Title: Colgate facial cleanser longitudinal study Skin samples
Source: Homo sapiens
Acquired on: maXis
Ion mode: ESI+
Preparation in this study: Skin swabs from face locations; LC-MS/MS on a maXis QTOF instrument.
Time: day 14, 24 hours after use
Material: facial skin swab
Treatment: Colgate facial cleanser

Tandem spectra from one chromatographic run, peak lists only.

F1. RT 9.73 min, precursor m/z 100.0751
m/e | 99.0550 | 100.0772
norm. int. | 1282 | 10000

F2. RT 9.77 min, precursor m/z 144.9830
m/e | 103.9552 | 118.9648 | 121.9664 | 123.9625 | 131.9622 | 144.9806
norm. int. | 1460 | 944 | 10000 | 670 | 2316 | 7817

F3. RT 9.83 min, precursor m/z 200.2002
m/e | 159.9977 | 200.1997
norm. int. | 294 | 10000

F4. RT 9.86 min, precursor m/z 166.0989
m/e | 111.0486 | 166.1009
norm. int. | 1575 | 10000

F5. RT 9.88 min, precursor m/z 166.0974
m/e | 125.0735 | 166.0963
norm. int. | 1833 | 10000

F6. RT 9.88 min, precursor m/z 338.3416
m/e | 113.0562 | 139.1091 | 168.1079 | 223.0940 | 283.1606 | 303.3098 | 320.1973 | 321.3126 | 338.3373
norm. int. | 1896 | 3212 | 1591 | 581 | 1070 | 979 | 1376 | 1835 | 10000

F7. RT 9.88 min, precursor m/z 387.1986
m/e | 95.0527 | 201.1308 | 209.0912 | 254.1687 | 341.1936 | 342.3547 | 343.1019 | 385.2140 | 385.2518 | 387.1941
norm. int. | 3027 | 856 | 1284 | 1284 | 1437 | 1162 | 1591 | 1223 | 2111 | 10000

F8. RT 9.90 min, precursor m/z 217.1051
m/e | 125.0728 | 155.1016 | 170.1148 | 176.0932 | 217.1048
norm. int. | 769 | 1871 | 1512 | 1743 | 10000

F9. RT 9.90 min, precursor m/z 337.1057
m/e | 109.0750 | 173.1274 | 185.1497 | 257.2751 | 259.1141 | 296.1296 | 321.3170 | 335.1842 | 335.2102 | 337.1048
norm. int. | 1164 | 977 | 1476 | 831 | 748 | 1102 | 1393 | 1081 | 624 | 10000

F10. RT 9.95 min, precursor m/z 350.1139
m/e | 80.9493 | 186.9880 | 227.0406 | 230.1498 | 268.0613 | 270.0657 | 305.1366 | 309.0883 | 310.0853 | 311.0867
norm. int. | 1206 | 1069 | 2764 | 977 | 8853 | 2382 | 947 | 10000 | 1359 | 1755

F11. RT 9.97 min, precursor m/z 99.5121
m/e | 88.0095 | 90.9462 | 94.9437 | 97.0090
norm. int. | 10000 | 2118 | 765 | 9058

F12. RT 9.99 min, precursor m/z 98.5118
m/e | 81.9326 | 87.0037 | 88.0024 | 88.0423 | 90.9460
norm. int. | 3899 | 10000 | 8643 | 1130 | 5195

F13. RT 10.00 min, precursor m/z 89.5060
m/e | 77.9979 | 82.9931 | 86.0068 | 87.0039
norm. int. | 1027 | 424 | 415 | 10000
